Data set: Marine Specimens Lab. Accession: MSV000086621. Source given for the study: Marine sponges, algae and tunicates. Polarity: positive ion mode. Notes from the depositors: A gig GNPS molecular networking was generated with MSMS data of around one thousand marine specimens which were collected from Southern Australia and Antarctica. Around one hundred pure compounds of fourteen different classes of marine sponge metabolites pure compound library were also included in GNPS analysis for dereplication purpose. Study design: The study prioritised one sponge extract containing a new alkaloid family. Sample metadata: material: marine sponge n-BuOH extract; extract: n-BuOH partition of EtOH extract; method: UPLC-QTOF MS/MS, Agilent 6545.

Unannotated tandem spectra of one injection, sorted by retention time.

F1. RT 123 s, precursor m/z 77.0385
50.0043 15
51.0128 100
62.0020 11
62.9774 23
63.9886 16
74.0030 3

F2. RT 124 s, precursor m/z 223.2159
55.0070 19
55.0418 39
57.0586 20
65.0248 28
68.0365 28
69.0577 21
71.0752 19
77.0248 36
81.0563 40
82.0554 47
83.0366 30
83.0554 18
93.0330 18
95.0476 17
95.0593 30
97.0644 23
108.0672 17
109.0637 21
110.9596 18
123.0762 100
124.0842 23
125.0909 25
134.0654 18
136.0866 24
137.0934 71
150.1012 24
151.1064 98
152.1127 52
165.1246 54
179.1450 24
180.0613 22
181.0598 17
182.0657 24
193.1546 30
194.1569 16
208.0991 23

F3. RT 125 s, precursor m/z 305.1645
55.0427 16
56.0459 4
70.0534 43
71.0382 4
71.0555 4
72.0687 100
73.0727 8
91.0424 8
92.0448 4
101.0927 4
104.0390 7
107.0509 4
115.0353 4
118.0505 7
125.0908 4
131.0527 5
149.0916 7
158.0443 11
158.0798 4
160.0924 5
163.1059 4
178.0697 4
179.0677 7
204.1019 4
206.0866 5
208.0971 9
218.0758 7
219.1712 4
233.1848 5
235.1296 9
236.0879 4
249.1388 5
273.0919 5
277.1535 4
279.1599 6
288.1170 5

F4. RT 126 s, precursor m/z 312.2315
55.0063 3
55.0428 2
67.0423 5
77.0270 22
79.0403 9
80.0467 2
81.0560 3
85.0665 1
86.0852 4
87.0275 2
91.0397 25
93.0564 30
95.0717 2
103.0396 32
105.0164 2
105.0547 16
120.0659 2
121.0499 100
122.0529 12
130.0522 3
148.0939 4
149.0419 3
149.1030 7
150.1090 2
151.1148 2
176.1317 2
183.0746 2
186.1077 2
192.1579 14
193.1571 2
194.1541 2
196.1019 3
213.1184 2
217.1041 2
220.0635 2
220.0794 2

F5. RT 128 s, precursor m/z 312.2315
57.0198 2
57.0589 4
69.0600 2
77.0254 18
78.0267 2
79.0446 3
84.0654 2
86.0847 4
91.0407 18
93.0569 38
94.0625 2
103.0402 20
104.0442 2
105.0557 16
106.0576 4
121.0502 100
121.0824 2
122.0532 4
125.0936 7
135.0865 3
148.0963 6
149.1035 10
150.1105 3
162.1108 3
163.1221 3
183.0964 2
192.1597 27
193.1652 4
195.1714 6
203.0984 2
211.1058 2
213.1293 2
229.1551 2
246.0921 2
257.1096 2
269.0963 2

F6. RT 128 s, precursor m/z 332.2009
55.0435 4
56.0378 5
57.0581 8
67.0438 3
70.0566 3
77.0259 18
78.0273 3
79.0428 4
81.0566 6
86.0839 9
91.0405 24
93.0560 35
95.0735 4
96.0529 3
103.0410 22
105.0542 15
119.0354 4
119.0563 3
121.0506 100
122.0529 4
134.0802 5
135.0850 3
142.0614 2
143.0652 3
146.0800 2
193.1549 3
196.0935 6
200.0539 5
212.1283 55
213.1290 6
215.0985 3
217.1468 3
233.0927 3
247.0917 4
270.0962 4
316.1733 2

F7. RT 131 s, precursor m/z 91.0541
50.0054 12
51.0129 100
52.9922 8
59.9875 8
62.0047 27
63.0114 29
64.0154 5
65.0277 25
74.9090 6
76.0198 6
77.0296 3

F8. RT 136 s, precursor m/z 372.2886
55.0419 2
69.0575 2
70.0537 2
81.0581 2
91.0399 3
93.0580 4
95.0713 2
103.0414 3
105.0554 1
107.0718 2
111.0660 2
119.0706 1
121.0512 100
121.0871 4
122.0552 7
123.0565 2
126.1148 2
135.1023 2
136.0984 10
137.1032 3
145.0461 1
150.1129 4
151.1185 2
154.1093 4
164.1307 9
178.1416 5
180.1608 22
181.1595 3
228.1224 3
246.1633 2
256.1525 7
257.1522 2
270.1657 4
274.1647 7
300.2187 15
301.2180 5

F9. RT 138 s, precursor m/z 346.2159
51.0140 2
55.0424 1
57.0570 1
58.0540 2
67.0414 1
69.0587 2
77.0253 16
83.0348 1
91.0403 9
92.0430 1
93.0567 17
94.0610 4
95.0709 3
103.0419 14
104.0462 1
105.0209 1
105.0566 5
106.0520 1
106.0610 1
111.0151 2
115.0391 1
121.0514 100
122.0541 7
131.0679 1
136.0995 6
150.1105 2
178.1404 3
195.0870 1
196.0994 6
197.1017 1
210.1113 1
226.1432 26
227.1469 3
231.1368 1
256.1574 4
269.1408 1

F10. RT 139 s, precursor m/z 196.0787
51.0124 5
55.0073 12
55.0437 3
55.9235 3
56.0372 5
56.9685 76
57.0587 21
57.9729 7
65.0253 6
69.0216 5
70.9781 9
77.0256 9
78.0219 3
83.0517 5
83.9888 4
84.9623 100
84.9985 19
85.9658 5
85.9921 3
86.9581 8
91.0416 4
96.0343 7
96.9943 4
97.0486 4
111.0108 4
125.0159 4
128.0499 4
130.0499 5
141.9847 6
142.0681 3
153.0570 6
155.0692 3
167.0551 10
170.0760 6
180.0677 7
181.0747 4

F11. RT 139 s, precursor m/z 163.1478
51.0108 14
55.0428 25
56.0471 2
57.9738 2
65.0265 22
66.0316 7
67.0415 10
71.0594 4
77.0255 100
78.0308 14
79.0419 43
80.0451 4
91.0404 97
92.0436 9
94.0533 2
103.0401 35
104.0458 7
105.0556 12
106.0605 4
111.9921 2
115.0421 20
117.0553 9
119.0724 5
121.0611 2
121.0839 4
133.0865 5
139.0334 4

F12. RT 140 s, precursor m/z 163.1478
51.0111 18
55.0440 4
65.0263 19
67.0416 3
77.0259 66
78.0274 3
79.0413 41
81.0557 10
91.0412 100
92.0416 5
92.0552 11
93.0547 3
95.0695 4
104.0334 3
104.0476 6
105.0568 23
117.0526 5
118.0566 4
118.0712 1
119.0364 6
119.0766 4
125.0913 7
152.0433 6

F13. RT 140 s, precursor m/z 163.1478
51.0104 17
53.0271 15
55.0428 15
65.0278 18
66.0293 5
67.0409 19
68.0445 9
77.0254 100
78.0301 15
79.0420 50
80.0345 5
80.0478 3
81.0555 3
91.0392 49
92.0439 12
103.0373 5
104.0442 8
105.0558 10
108.0598 11
115.0375 9
120.0712 4
121.0660 5

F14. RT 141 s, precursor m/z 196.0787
54.0237 7
55.0070 12
55.0294 4
56.0136 9
56.9671 64
57.0579 10
57.9766 3
58.9623 16
58.9837 26
68.0393 6
72.9978 6
77.0237 8
79.0420 3
82.0488 5
84.9290 12
84.9612 100
84.9986 58
85.9668 13
86.0008 4
86.9559 5
91.0405 15
92.0473 7
94.0523 12
106.0515 12
109.9961 2
110.0469 3
117.0423 3
127.0454 5
128.0490 4
130.0513 7
138.0231 12
141.0526 1
152.0347 3
172.0984 5

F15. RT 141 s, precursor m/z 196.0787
53.0273 18
55.0424 12
56.9685 62
57.0851 5
58.9631 11
58.9822 8
60.9780 14
67.0426 11
71.9884 4
74.0031 3
77.0277 20
79.0387 4
80.0372 3
81.1087 3
84.9624 100
84.9991 24
85.0136 9
85.9629 16
85.9948 3
86.9568 11
91.0400 8
93.0437 5
94.0527 10
96.9944 8
105.0562 8
112.0049 6
114.0333 9
116.0416 12
124.0546 5
128.0532 4
138.0233 18
152.0353 14
154.0412 4
166.0178 6
167.0242 2
168.0675 7

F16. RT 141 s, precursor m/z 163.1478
51.0123 11
53.0304 4
55.0432 3
57.0578 6
60.0645 12
65.0267 28
77.0258 100
78.0327 28
79.0409 24
86.0015 4
86.0818 6
91.0412 65
93.0502 13
94.0139 2
94.0535 6
94.0637 6
103.0397 10
105.0483 3
105.0596 7
110.0450 7
115.0365 4
117.0523 5
119.0719 8
120.0733 8
121.0723 4
133.0456 11

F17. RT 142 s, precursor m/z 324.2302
51.0099 4
55.0072 3
55.0431 3
56.0378 2
57.0591 2
69.0561 2
70.0539 2
77.0270 13
81.0561 2
83.0719 2
84.0666 2
86.0832 2
91.0411 17
92.0442 3
93.0571 33
94.0643 2
103.0413 25
104.0462 2
105.0226 2
105.0582 7
106.0517 2
121.0514 100
122.0543 10
134.0812 2
134.0903 2
139.0381 2
146.0824 4
147.0843 3
159.0760 2
167.1024 2
189.1325 2
198.1095 2
204.1592 18
205.1615 3
206.1754 9
207.1714 2

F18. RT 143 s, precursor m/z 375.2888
55.0075 30
56.0391 20
57.0233 22
57.0607 29
69.0605 55
71.0387 29
79.0438 18
81.0596 47
83.0403 20
85.0534 49
91.0432 47
93.0576 60
95.0754 49
96.0766 19
105.0601 100
107.0749 23
109.0921 43
111.0671 40
119.0746 38
121.0521 20
121.0885 37
133.0870 41
135.1051 36
145.0918 23
147.1055 28
149.1196 20
159.1070 33
161.1188 32
163.1322 23
173.1172 17
187.1324 20
189.1429 24
189.1572 18
201.1498 23
225.1350 20
313.2135 19

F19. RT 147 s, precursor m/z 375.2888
55.0437 16
57.0223 21
57.0582 17
67.0436 31
69.0592 84
81.0574 46
83.0375 20
83.0748 12
85.0531 22
91.0420 21
93.0581 100
94.0609 14
95.0732 72
97.0873 17
105.0566 24
107.0731 77
108.0734 16
109.0877 26
111.0670 44
119.0730 76
121.0873 88
131.0690 12
133.0877 33
135.1041 38
137.1179 13
145.0870 27
147.1015 26
159.1026 27
161.1215 20
163.1339 65
164.1401 16
173.1196 17
175.1304 12
187.1327 20
189.1129 13
201.1547 14

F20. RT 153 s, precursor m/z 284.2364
51.0165 2
67.0434 2
70.0559 1
72.0329 2
77.0286 7
78.0335 1
79.0444 17
81.0586 1
91.0422 2
93.0610 5
103.0424 13
105.0594 100
106.0640 8
108.0692 3
109.0934 1
121.0180 1
121.0531 3
122.0858 6
123.0885 1
128.0526 2
135.0919 2
136.1022 4
149.1160 2
150.1162 2
151.1174 2
164.1355 6
178.1461 2
192.1605 1
199.0808 1
212.1256 3
213.1324 3
226.0039 2
226.1446 2
240.1614 3
242.1604 1
254.1756 4

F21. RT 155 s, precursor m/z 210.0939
53.0280 17
55.0450 94
57.9786 16
58.9832 49
65.0294 100
66.0221 7
70.0549 13
70.9844 49
71.9800 10
77.0280 24
78.0198 18
79.0285 11
79.0427 18
80.9731 12
82.0533 8
82.9829 7
83.9906 11
84.0675 13
86.9770 8
97.0003 14
98.0057 19
99.0119 19
104.0393 7
108.9991 8
111.0140 7
111.0327 8
118.0521 21
124.0753 12
128.0474 21
132.0687 10
139.0340 24
140.0345 22
144.0313 8
152.0380 12
152.0898 10
168.0658 12

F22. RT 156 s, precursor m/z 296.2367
57.0605 1
77.0293 4
79.0447 14
103.0435 11
104.0479 1
105.0596 100
106.0635 10
107.0681 1
134.0815 1
149.1087 2
192.1651 2

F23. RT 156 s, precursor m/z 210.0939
55.0450 44
57.0231 9
57.0615 6
58.0564 7
58.9858 100
60.9793 8
65.0307 36
66.0242 22
66.0379 35
67.0254 8
67.0455 33
70.9856 20
75.0154 7
77.0288 19
80.0385 14
82.0553 32
83.9894 9
93.0209 16
97.9952 12
99.0161 35
101.0121 13
103.0400 15
105.0558 15
106.0538 13
109.0021 14
124.0079 12
126.0316 12
128.0368 10
134.0812 8
142.0642 11
152.0404 85
153.0487 22
162.0201 10
167.0581 11
183.0829 8
194.0829 12

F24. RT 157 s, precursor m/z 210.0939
53.0299 11
55.0450 32
57.0648 28
58.9871 84
60.9793 22
65.0034 11
65.0300 100
67.0434 29
70.9838 8
77.0291 15
78.0245 14
79.0421 10
80.9664 14
82.0550 19
84.9621 19
94.0300 7
96.9978 21
98.0520 6
99.0130 6
102.0182 13
104.0402 9
115.0423 13
117.0570 16
132.0700 9
139.0349 11
143.0725 28
150.0791 7
152.0428 36
153.0457 19
155.0760 9
166.0515 12
168.0714 26
169.0725 42
183.0805 16
196.1029 13
197.1117 19

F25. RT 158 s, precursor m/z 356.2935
55.0444 3
56.0368 5
57.0571 3
69.0605 3
77.0251 7
79.0410 6
82.0500 3
91.0409 3
93.0560 3
105.0576 100
106.0623 6
117.0569 3
121.0512 5
121.0868 5
134.0831 5
136.0981 3
138.0803 5
151.1156 4
152.1254 3
154.1054 3
158.0856 4
159.0997 3
164.1298 3
173.1109 3
174.1207 4
193.1616 3
212.1281 5
228.1213 4
240.1606 36
241.1606 5
254.1736 12
255.1781 3
257.2983 3
258.1689 14
284.2227 10
285.2295 4

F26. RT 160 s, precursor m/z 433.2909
69.0558 74
71.0734 76
84.0684 64
87.0321 49
93.0540 61
95.0701 45
105.0209 93
106.0577 44
107.0711 100
109.0886 67
118.0516 44
121.0505 65
122.0796 66
123.0881 56
123.1041 65
124.0930 50
137.0288 47
145.0564 61
151.0689 52
158.0581 45
166.0686 67
187.0921 45
201.1470 46
216.0792 52
222.1066 72
246.1677 47
258.2135 43
270.1748 47
292.1089 46
302.1440 53
316.1923 45
392.2770 44
397.2595 49
398.2692 66
405.2645 49
418.1538 54

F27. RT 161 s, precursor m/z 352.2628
55.0422 1
69.0596 2
71.0727 2
77.0269 15
79.0421 1
91.0411 12
93.0576 28
94.0611 4
103.0426 14
104.0425 4
105.0560 3
121.0516 100
122.0563 10
146.0806 3
148.0969 5
149.1070 3
159.0913 1
160.0972 2
162.1133 5
163.1194 4
174.1149 2
175.1222 2
176.1283 9
186.1107 1
188.1279 1
189.1345 2
190.1413 3
192.1535 2
202.1399 2
232.1911 24
233.1970 5
288.2088 2
294.1289 2

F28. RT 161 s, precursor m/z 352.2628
55.0433 3
58.0548 1
67.0431 2
77.0279 12
81.0604 1
91.0430 19
92.0453 2
93.0593 17
94.0626 2
103.0421 10
104.0463 2
105.0576 3
106.0523 1
121.0526 100
122.0568 12
129.0549 2
133.0766 1
148.0999 4
149.1006 2
150.1120 1
154.1444 1
162.1154 5
174.1122 2
175.1175 2
176.1329 2
188.1231 3
190.1522 1
207.1341 2
212.1284 2
216.1583 2
225.1493 3
232.1921 17
233.1986 2
258.1677 1
284.2194 1
284.2438 1

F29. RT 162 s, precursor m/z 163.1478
53.0281 9
54.0238 5
55.0439 22
56.0388 17
62.9795 7
65.0277 28
67.0441 28
77.0282 100
78.0340 17
79.0428 40
80.0242 4
80.0488 9
81.0600 2
82.0597 4
89.0240 7
91.0425 81
91.9212 3
92.0369 9
92.0488 24
93.0458 9
93.0569 2
95.0504 2
103.0430 14
104.0506 7
105.0565 8
106.0541 10
109.0713 3
117.0589 4
121.0628 4
122.0495 10
135.0785 5
152.0528 2

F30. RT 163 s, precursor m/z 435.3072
69.0228 12
70.0208 15
79.0095 18
95.0350 17
97.0520 20
105.0225 79
108.0304 32
117.0188 12
119.0363 18
121.0167 54
124.0615 23
130.0120 16
135.0043 16
135.0641 19
138.0383 10
150.0789 16
167.0533 12
170.0401 16
179.1084 12
180.0392 12
233.1059 15
236.0504 17
238.1073 18
257.1058 11
292.0887 13
298.0573 15
299.2060 14
304.0576 11
304.0786 14
331.0736 16
343.1520 12
399.2390 100
400.2410 26
417.2450 83
418.2466 38
420.1942 11

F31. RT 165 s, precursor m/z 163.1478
50.9829 4
54.9780 5
55.0137 27
56.9278 4
64.9974 11
67.0081 3
76.9942 100
78.0004 13
79.0069 30
80.0120 8
91.0071 87
92.0099 13
93.0227 5
94.0124 6
103.0072 12
104.0100 3
104.8471 1
105.0195 19
107.0350 6
114.9999 9
117.0186 7
119.0377 11
128.0126 2

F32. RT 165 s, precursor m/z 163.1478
50.9837 30
52.9989 19
55.0151 34
58.0234 4
63.9743 10
64.9982 8
66.9993 6
67.0121 18
76.9934 88
78.0043 25
79.0081 38
80.0140 22
91.0072 100
92.0008 5
93.0193 3
103.0036 2
105.0227 17
108.0290 8
115.0046 10
116.9939 3
119.0333 8
121.0538 3
132.0275 12

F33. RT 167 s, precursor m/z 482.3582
55.0460 2
57.0274 4
57.0624 5
60.0736 13
71.0786 5
75.0367 3
78.9635 2
84.0742 2
86.0891 32
87.0944 6
95.0414 2
99.0716 2
104.0992 100
105.0272 3
105.0606 2
105.1031 9
106.0264 2
109.0536 3
120.9982 2
121.0179 2
121.0564 14
123.1071 2
124.9893 30
125.0912 3
136.1048 2
163.0384 2
166.0536 9
182.1078 2
184.0633 28
201.1281 3
207.1018 2
219.1344 2
251.1689 2
300.2211 10
309.1646 2
362.2554 2

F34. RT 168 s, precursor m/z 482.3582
57.0627 8
60.0731 15
71.0636 3
71.0769 4
75.0343 3
82.0593 2
85.0921 2
86.0875 47
87.0938 3
91.0445 2
104.0977 100
105.0610 5
105.1026 7
107.0757 2
121.0582 6
124.9907 27
151.1141 3
166.0520 7
180.1619 3
184.0639 43
185.0675 6
190.1140 4
208.1553 2
222.1323 2
232.1057 2
244.1161 3
256.1571 6
258.0982 3
259.1671 3
300.2226 3
315.1143 3
320.1262 2
329.1080 3
363.2266 3
422.2274 3
465.2922 2

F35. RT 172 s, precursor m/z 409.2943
55.0474 14
57.0259 21
57.0621 27
67.0456 22
69.0606 62
70.0659 16
81.0608 71
83.0748 15
85.0548 20
91.0461 21
93.0598 75
95.0765 72
97.0908 23
104.0381 15
105.0603 84
107.0746 70
109.0925 90
111.0690 32
119.0752 45
121.0557 32
121.0902 100
123.0746 15
123.1081 26
125.0885 21
133.0899 35
135.1017 17
145.0897 16
147.1045 43
149.1231 16
151.1016 72
159.1033 27
161.1194 41
165.1184 14
191.1318 14
197.1168 18
201.1497 21

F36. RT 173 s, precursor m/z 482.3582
55.0074 2
57.0257 8
57.0619 3
59.0396 2
60.0728 15
69.0620 4
71.0643 6
75.0344 4
85.0904 2
86.0871 40
87.0896 2
98.9734 4
104.0971 100
105.0588 4
105.1002 7
106.0971 3
110.0873 2
121.0543 8
123.0607 3
124.9899 23
139.0955 2
146.0633 2
155.0757 3
166.0524 8
176.1315 2
184.0617 21
187.0767 2
189.0872 2
197.2007 3
211.1203 2
222.1727 2
231.1350 2
239.0295 2
294.1553 2
346.2381 2
395.1504 2

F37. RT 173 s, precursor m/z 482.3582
57.0224 6
57.0587 6
58.0645 1
60.0711 6
69.0589 2
71.0592 2
71.0739 4
80.9601 1
81.0588 2
85.0886 6
86.0842 28
87.0849 2
96.9959 1
104.0945 100
105.0983 6
106.0581 1
121.0508 6
124.9866 11
133.0722 2
134.0829 2
165.1490 1
166.0492 4
174.0612 1
180.1272 2
184.0598 19
185.0612 2
186.0590 1
186.0759 1
188.1262 1
193.1196 2
209.1079 1
219.1151 1
230.1785 1
242.1758 1
261.1794 1
300.2160 2

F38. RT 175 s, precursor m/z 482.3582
57.0228 2
57.0599 7
59.0387 2
60.0702 15
69.0582 2
71.0629 2
75.0313 7
86.0632 2
86.0847 43
96.0740 2
98.0878 2
98.9726 3
104.0944 100
105.0212 2
105.0572 6
105.0988 11
121.0525 3
122.0487 2
124.9864 18
125.9914 2
126.0424 2
133.0846 2
134.0823 4
148.1027 3
166.0482 6
184.0573 32
185.0632 4
207.0815 2
225.1480 2
233.1511 2
234.1999 3
269.1544 2
271.0629 2
300.2234 2
303.1462 2
335.1888 2

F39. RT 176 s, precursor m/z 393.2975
55.0470 27
57.0269 22
67.0461 14
69.0255 33
69.0620 52
79.0494 14
81.0617 52
82.0643 19
83.0402 15
83.0796 16
85.0558 31
91.0446 16
93.0622 61
95.0776 100
96.0813 16
97.0943 17
105.0222 17
105.0603 73
107.0772 68
109.0923 37
111.0744 21
117.0602 13
119.0767 41
121.0930 30
123.1066 14
126.0790 13
133.0936 24
135.0743 41
135.1061 32
145.0921 26
147.0723 13
161.1264 16
163.1011 20
175.1401 23
181.1149 19
262.1413 13

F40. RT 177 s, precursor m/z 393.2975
55.0483 43
57.0291 37
57.0642 47
67.0484 53
69.0256 46
69.0638 80
81.0640 68
91.0479 19
93.0616 64
95.0784 100
97.0583 21
105.0245 15
105.0618 60
107.0777 61
109.0953 22
111.0718 19
112.0759 15
119.0780 36
121.0561 44
121.0923 28
123.0706 22
123.1094 34
125.0875 16
133.0930 29
135.0734 22
136.0719 21
137.1236 20
145.0944 13
146.1037 14
147.1113 26
149.1210 24
159.1065 17
163.1185 17
173.1245 16
191.1695 17
195.1244 14
